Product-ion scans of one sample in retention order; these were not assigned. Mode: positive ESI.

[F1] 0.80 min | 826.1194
strong (>30%): 188.070 622.028
medium (5-30%): 205.096 623.030
weak (<5%): 146.059 189.073 540.005 624.034

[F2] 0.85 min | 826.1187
strong (>30%): 188.070 622.029
medium (5-30%): 205.098 623.032
weak (<5%): 146.061 189.074 540.007 624.037

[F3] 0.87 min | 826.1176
strong (>30%): 188.071 622.029
medium (5-30%): 205.097 623.032
weak (<5%): 146.060 189.075 540.005 624.034

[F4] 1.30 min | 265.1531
strong (>30%): 120.082
medium (5-30%): 93.074 94.075 103.051 107.049 117.032 154.975 167.004 175.111 185.015 207.087 222.893 228.076 245.031

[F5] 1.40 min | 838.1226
strong (>30%): 622.028
medium (5-30%): 144.077 175.032 217.097 526.526 623.033
weak (<5%): 465.527 504.015 590.524 595.905 624.069 651.737 730.904 757.212

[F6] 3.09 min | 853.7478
strong (>30%): 145.050 163.064 183.086 354.103 390.043 408.050 552.099 714.149
medium (5-30%): 263.062 272.062 391.042 409.057 553.096 554.096

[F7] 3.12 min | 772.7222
strong (>30%): 183.085 348.093 408.054 552.094 714.149
medium (5-30%): 127.040 145.047 147.064 165.075 374.067 390.042 409.054 553.098 715.162

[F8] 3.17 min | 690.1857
strong (>30%): 273.072 348.085 390.043 408.054 552.092
medium (5-30%): 129.054 263.059 344.087 353.096 354.097 391.046 409.055 534.086 690.187

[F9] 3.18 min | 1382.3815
strong (>30%): 390.042 408.055 714.147 876.198 877.198 1038.254 1039.248 1200.313 1220.326 1382.384
medium (5-30%): 409.055 552.102 1218.327 1380.382

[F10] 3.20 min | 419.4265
strong (>30%): 146.096 348.087 374.066 408.054
medium (5-30%): 120.084 189.005 192.048 201.050 221.037 257.053 349.089 375.068 390.041 409.059

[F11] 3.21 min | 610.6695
strong (>30%): 348.085 374.068 408.052
medium (5-30%): 129.057 183.085 272.070 273.066 349.087 375.064 390.043 391.049 409.055 410.057 552.099

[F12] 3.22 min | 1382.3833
strong (>30%): 408.055 552.097 714.148 876.201 877.207 1038.259 1382.379
medium (5-30%): 390.043 409.054 715.151 878.205 1039.256 1200.309 1380.368

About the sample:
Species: Mus musculus
Acquired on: impact
Study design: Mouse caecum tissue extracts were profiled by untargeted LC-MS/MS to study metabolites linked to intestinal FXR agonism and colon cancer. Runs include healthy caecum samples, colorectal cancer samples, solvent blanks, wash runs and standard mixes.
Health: healthy
Method: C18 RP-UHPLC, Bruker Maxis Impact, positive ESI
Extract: methanol-water (1:1)
Material: caecum tissue
Title: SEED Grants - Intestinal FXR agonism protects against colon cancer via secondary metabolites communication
